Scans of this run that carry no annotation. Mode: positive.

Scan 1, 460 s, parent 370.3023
90.9743 246
95.0481 396
97.1038 333
101.0612 217
163.1495 217
167.0601 29
178.1666 280
244.0061 116
273.1379 212
275.0897 193
297.1200 217
301.2116 121
302.9184 246
345.8596 183
351.0399 29
370.2998 999

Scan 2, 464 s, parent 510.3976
89.0637 380
99.1162 327
103.0978 327
112.1220 351
115.1117 309
117.0922 399
133.0900 339
173.1551 392
243.1777 339
256.2732 476
276.1755 416
301.2772 321
309.2866 404
311.2159 452
340.8537 369
344.2459 345
398.6563 505
427.3024 333
465.3846 404
493.4113 779
503.3727 380
510.3981 999

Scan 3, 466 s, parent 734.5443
101.0976 496
115.0776 349
115.1136 938
117.0910 582
133.0865 325
134.0882 380
155.1922 447
173.1524 999
173.1842 319
175.1387 472
176.1451 294
177.1147 355
231.1624 313
232.1881 306
271.0393 368
351.2410 294
440.1194 306
676.1553 423
713.5351 300
730.5663 417
731.0909 319
731.5591 711

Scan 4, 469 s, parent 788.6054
117.0586 343
153.9464 389
155.8689 366
161.0789 320
173.1579 442
226.9622 381
253.0816 397
270.9770 450
359.7866 381
386.7945 397
404.9800 328
411.0956 343
457.0993 465
531.8721 343
551.8387 427
559.9189 359
603.4304 404
632.5757 320
708.8482 450
756.5309 366
771.5947 366
788.6068 999

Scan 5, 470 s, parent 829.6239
87.0416 208
99.9352 281
101.0951 215
115.1099 539
115.1330 208
117.0995 237
119.0935 219
135.1007 186
165.8853 179
173.1531 769
175.1518 197
177.1464 219
231.1928 999
249.2086 204
265.2580 230
289.2335 226
307.2449 200
345.2387 233
393.2922 182
418.7042 175
455.2483 182
539.4222 211

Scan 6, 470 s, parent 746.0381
101.0967 270
115.1125 790
117.0914 395
173.1531 999
174.1272 101
174.1574 131
175.1340 281
203.1623 114
231.1926 197
233.1775 329
243.1781 154
269.7216 460
270.7234 111
278.7284 107
289.2418 140
298.7353 156
301.2173 183
307.7431 203
309.2235 125
365.2902 103
371.2402 110
743.5628 110

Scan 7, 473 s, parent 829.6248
101.0945 168
113.9416 80
115.1118 831
116.0799 97
116.1214 81
117.0931 278
140.0726 102
157.1223 101
173.1541 999
174.1616 133
175.1312 158
175.1543 78
189.1461 121
231.1950 425
232.2000 83
233.1815 111
249.2030 138
289.2353 185
289.2791 83
308.2524 103
347.2783 162
829.6292 189

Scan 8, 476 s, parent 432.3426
81.0306 526
101.0992 484
115.1085 558
117.0898 599
120.0761 610
123.1209 536
135.0984 463
158.9696 547
173.0482 620
173.1536 999
179.0008 484
189.0916 536
226.9564 620
231.1927 473
233.1767 547
249.2038 515
262.8354 494
264.1908 589
298.7510 694
308.2562 526
313.1232 536
405.3085 494

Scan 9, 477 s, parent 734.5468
99.0884 398
115.0775 434
115.1148 615
116.1118 434
117.0911 543
173.1540 644
174.1587 355
175.1318 999
175.1603 565
176.1344 442
231.1955 470
261.2070 398
297.2740 369
349.2571 398
351.9229 427
367.2685 449
426.2796 376
556.1621 434
599.4426 442
661.1656 405
697.5095 369
715.0276 391

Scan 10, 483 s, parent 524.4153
89.0611 297
113.1346 278
132.9855 283
133.0872 396
141.1673 226
211.2428 297
213.1308 316
218.9188 231
239.1397 254
242.8522 292
283.1683 245
285.2862 320
382.3350 292
455.3289 278
479.3880 495
483.7252 292
486.1592 292
498.4118 236
507.3812 570
521.1713 259
521.4027 283
524.4118 999

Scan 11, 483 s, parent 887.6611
115.1122 539
117.0921 769
170.9078 253
173.1188 230
173.1533 999
174.1559 310
175.1342 638
177.1411 225
187.1366 230
217.1722 263
226.9653 295
231.1991 483
233.1782 399
289.2342 310
347.2786 469
360.9830 314
365.2917 267
428.3138 249
548.2443 235
557.3162 244
655.5246 230
798.9797 253

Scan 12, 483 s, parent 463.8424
81.0359 193
115.1106 999
116.1142 301
117.0941 464
173.1525 401
174.1589 193
185.1335 241
212.1829 241
214.1551 245
231.2000 305
233.1675 279
243.1741 193
261.2007 260
265.1965 227
270.7219 316
289.2369 409
327.2331 338
347.2638 215
444.2033 197
445.3604 267
449.3841 219
455.3233 200

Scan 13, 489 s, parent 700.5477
89.0581 804
133.0911 902
177.1148 846
191.1748 735
249.1410 874
294.8799 583
300.8771 902
312.9649 541
313.2357 652
316.3360 555
320.8280 666
359.2178 624
371.1037 638
402.7751 610
437.2217 791
477.3327 583
494.8238 569
537.3423 597
543.8362 846
546.8817 610
568.3379 652
683.5573 999

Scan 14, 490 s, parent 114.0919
103.0089 228
114.0903 999

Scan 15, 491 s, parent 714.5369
117.0897 444
133.0864 404
133.1024 317
159.1045 428
175.1412 333
221.1450 333
249.1628 325
283.1699 396
313.2671 349
327.0388 317
345.8150 404
463.3726 412
466.8753 309
487.2773 420
576.9047 357
581.9338 484
619.4648 396
641.4714 309
661.9274 341
671.3819 389
683.5203 380
714.5384 999

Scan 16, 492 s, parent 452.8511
115.1115 495
117.0920 734
121.0977 495
173.1580 619
175.1336 451
184.8889 433
192.1572 513
198.9847 424
209.0814 451
225.8734 513
233.1720 407
234.1794 451
251.1783 424
275.2182 513
285.2814 469
289.2436 460
302.2164 416
303.8463 521
349.2617 513
382.7588 513
396.3297 442
451.2997 999

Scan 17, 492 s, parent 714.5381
85.0996 253
89.0562 266
132.9810 192
163.0834 331
199.0941 175
207.9848 170
211.2399 183
257.1937 249
277.8363 205
296.0962 183
299.1313 244
315.2160 240
337.0984 244
456.7000 196
459.2836 240
460.7534 319
462.2993 209
601.4886 218
667.0161 284
669.5034 214
712.5512 183
714.5316 999

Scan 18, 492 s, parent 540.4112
99.0805 380
117.0930 360
136.0775 326
157.1249 537
196.0958 360
215.1614 707
230.1479 550
231.0596 387
233.1833 421
235.1692 449
244.1644 476
253.1923 353
291.2825 347
292.8691 360
309.2131 374
349.2617 340
492.7120 517
520.5134 340
529.3812 408
535.3669 374
538.4126 360
540.4047 999

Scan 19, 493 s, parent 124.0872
107.0590 999

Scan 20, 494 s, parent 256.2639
79.7348 43
84.4425 115
84.5942 43
86.4011 101
128.9543 532
136.7880 122
206.4624 43
239.1581 999

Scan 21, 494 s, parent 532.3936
76.0784 586
117.0906 644
157.1187 867
158.1206 520
175.1307 454
191.1060 371
226.9532 627
233.1875 694
247.0336 438
264.2391 405
268.9650 388
270.1759 396
281.9970 371
291.2180 471
358.9877 347
370.7971 413
389.3126 446
397.0819 371
423.3460 421
529.4022 999
529.4635 322
530.4022 908

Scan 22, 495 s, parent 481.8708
81.0270 403
85.1014 465
89.0637 391
115.1104 912
116.1164 428
117.0910 999
133.0871 633
142.0930 379
159.1347 428
173.1528 379
175.1097 379
175.1319 540
185.1363 447
203.1623 372
233.1754 379
269.7285 422
283.7390 379
320.2442 379
323.8437 459
369.2562 403
463.4033 931
479.3108 434

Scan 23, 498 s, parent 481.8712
101.0958 106
115.0765 107
115.1123 774
117.0916 718
118.0930 88
173.1537 999
174.1378 101
174.1581 107
175.1324 421
176.1357 87
193.1434 74
214.1502 121
231.1969 242
232.1953 84
233.1750 252
289.2365 130
291.2201 78
347.2761 77
407.3022 88
425.3158 84
463.3572 102
463.3974 138

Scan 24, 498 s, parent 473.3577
99.0805 314
101.0959 290
102.0950 185
115.0733 419
115.1106 402
117.0915 999
135.1003 189
146.1140 178
173.1638 241
175.1315 569
176.1485 182
202.1492 199
203.1595 185
204.1552 248
212.0121 203
233.1814 884
235.1844 248
251.1941 182
291.2157 189
413.2430 230
461.0692 210
471.3664 245

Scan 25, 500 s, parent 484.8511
81.0320 198
100.0883 141
101.0955 205
115.0782 105
115.1125 999
116.1140 268
117.0916 890
118.0938 118
140.0664 104
173.1537 945
174.1589 187
175.1331 449
185.1335 153
203.1702 212
214.1537 277
231.1936 219
232.2000 172
233.1738 345
234.1765 123
289.2434 141
347.2791 166
407.3080 114

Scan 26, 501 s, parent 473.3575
94.8873 244
99.0821 236
101.0944 352
102.0910 256
108.0817 328
115.0751 380
115.1113 999
117.0905 815
118.0933 340
137.1048 224
173.1552 344
174.1456 276
175.1336 823
177.1702 220
184.8862 220
233.1720 408
234.1794 220
271.2553 232
292.2231 244
329.3005 284
349.2543 252
471.3258 220

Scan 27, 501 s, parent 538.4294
104.9855 384
127.1502 553
133.0833 562
162.0139 437
177.1173 419
205.0965 419
216.9174 624
250.1963 553
264.2941 731
266.2756 401
272.8291 490
274.0026 455
283.1700 553
295.8739 490
340.8462 437
370.2768 464
400.8144 624
493.4109 999
521.4363 401
521.4663 392
523.4065 455
538.4276 633

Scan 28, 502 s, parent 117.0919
76.1703 94
89.0730 999

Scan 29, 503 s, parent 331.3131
99.0607 802
107.0569 621
111.0572 666
112.1198 742
117.0737 984
149.0588 999
150.0716 666
165.9365 787
184.8808 727
258.8541 530
280.0774 848
289.8287 711
294.9377 91
295.3270 757
315.9045 409
329.1922 666
329.2390 681

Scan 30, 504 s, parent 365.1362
149.0286 293
167.0343 288
175.1360 277
184.8889 518
185.8822 241
187.0060 298
192.9682 225
201.2400 152
226.9556 319
239.0136 194
250.8948 188
252.8723 136
287.9535 261
298.8665 183
344.8583 194
348.3371 136
349.2987 241
363.2451 183
363.3625 293
365.1393 999

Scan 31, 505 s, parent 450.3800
133.0854 327
146.0971 262
173.1554 274
195.1227 226
195.1388 285
223.1124 226
244.8451 256
248.9966 363
251.0586 262
262.8707 375
265.8800 232
293.9076 309
300.3014 327
310.8582 232
374.7658 232
387.8236 351
405.3624 553
406.3655 416
433.3460 999
447.2861 351
448.2851 262
450.3802 327

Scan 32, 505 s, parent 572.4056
81.0717 359
99.0827 622
115.0754 335
137.1091 526
157.1239 999
158.1231 431
175.1281 347
177.1120 413
197.1243 359
206.1411 413
215.1659 550
262.2233 335
264.1833 419
273.1871 353
293.7100 520
295.1863 329
309.2200 377
350.2543 365
529.9989 347
540.0042 335
560.9106 449
564.4014 347

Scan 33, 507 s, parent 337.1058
90.9951 34
139.0338 346
140.0741 221
151.0955 301
162.9134 329
190.8972 301
199.1362 261
269.1672 244
283.2637 290
300.2635 34
337.1028 999

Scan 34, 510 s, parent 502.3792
101.0962 333
102.1010 237
108.0837 259
115.0754 215
115.1121 675
116.1163 237
117.0928 679
118.0932 263
157.1197 324
166.1286 280
173.1525 999
174.1560 442
175.1319 697
176.1344 259
231.1985 237
233.1743 521
253.2144 228
283.7422 254
289.2367 245
320.8597 223
426.3041 228
500.4005 416

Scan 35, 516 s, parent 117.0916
114.9560 999

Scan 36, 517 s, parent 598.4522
99.0814 626
101.0938 436
117.0916 591
157.1213 689
163.9706 488
174.0092 350
206.1437 740
208.8802 356
215.1651 976
226.9498 488
234.1828 362
261.7058 368
262.2008 396
264.1790 591
291.2451 344
291.7271 350
293.2074 494
341.2831 373
350.2506 362
512.8768 431
532.3584 368
598.4523 999

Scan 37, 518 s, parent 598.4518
115.0711 571
117.0893 662
145.1207 591
152.0432 560
157.1209 999
186.8891 642
216.1626 622
235.1613 683
240.7285 642
250.2102 846
290.7180 673
291.2236 744
293.2038 622
305.1747 785
307.1818 571
351.2482 571
352.9790 612
406.8062 612
439.3187 581
592.4058 581
592.9285 622
598.4586 764

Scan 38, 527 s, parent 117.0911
113.2804 109
113.5239 999

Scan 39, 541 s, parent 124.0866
123.0789 100
124.0313 98
124.0878 999
124.1221 143

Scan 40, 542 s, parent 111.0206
97.0058 999

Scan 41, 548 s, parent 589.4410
87.0434 126
101.0959 220
108.0920 131
115.0755 223
115.1123 646
116.1132 156
117.0903 999
118.0939 227
173.1565 707
174.1325 121
174.1568 148
175.1331 552
176.1343 215
195.1560 107
203.1651 107
231.1972 212
233.1734 371
234.1824 107
265.2256 107
291.2133 109
349.2650 161
523.3928 155

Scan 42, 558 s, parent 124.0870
124.0322 209
124.0871 999

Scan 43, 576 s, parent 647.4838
97.0647 63
101.0959 102
109.0013 76
115.0755 82
115.1118 161
117.0906 312
118.0956 61
136.1124 63
173.1189 77
173.1528 95
174.1378 62
175.1340 183
231.2109 69
233.1786 212
291.2163 129
313.2886 64
329.2322 62
349.2596 64
387.7769 72
643.5122 79
644.5155 999
645.5184 360

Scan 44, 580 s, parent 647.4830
90.9743 95
99.0073 95
115.1126 156
117.0912 286
118.0998 95
173.1535 257
175.1324 263
176.1478 121
184.8944 98
194.1770 84
233.1732 125
251.1910 101
261.2104 137
291.2032 106
297.2867 84
378.8757 86
559.9146 87
612.5628 93
643.5125 170
644.5139 999
644.9053 104
645.5179 458

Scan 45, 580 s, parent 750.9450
99.0786 98
158.9642 109
175.1335 99
183.2115 95
191.1473 109
214.1593 118
218.9248 167
300.3739 122
301.2220 119
647.5280 116
658.4719 101
664.4877 99
667.4833 314
669.4609 653
669.9641 999
670.4681 303
682.9960 124
706.6593 118
748.0468 127
748.3925 102
748.5097 179
749.0029 193

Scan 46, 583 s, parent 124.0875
89.9345 114
124.0883 999

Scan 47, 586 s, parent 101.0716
95.9709 26
101.0721 999

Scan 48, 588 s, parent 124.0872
123.9671 123
124.0402 71
124.0878 999
124.1243 100

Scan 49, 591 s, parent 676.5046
97.0992 166
98.0915 206
101.0958 225
115.0775 193
115.1119 557
117.0906 999
118.0941 169
119.0977 182
135.1024 158
137.1066 155
173.1560 828
175.1356 605
185.8875 174
231.1621 153
231.1943 289
289.2129 155
307.7463 177
309.8143 161
328.2476 163
334.8026 179
453.8577 155
673.6292 163

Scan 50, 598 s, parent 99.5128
78.9946 311
79.0147 392
87.0027 367
88.0031 525
88.0217 999
89.0018 250
96.0079 545
97.0108 846
97.0284 963

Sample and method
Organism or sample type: Homo sapiens
MS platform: maXis
Method: C18 positive ESI, maXis Q-TOF
Time: week 8
Treatment: personal products resumed
Material: skin swab, Armpit
Clinical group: healthy
Dataset: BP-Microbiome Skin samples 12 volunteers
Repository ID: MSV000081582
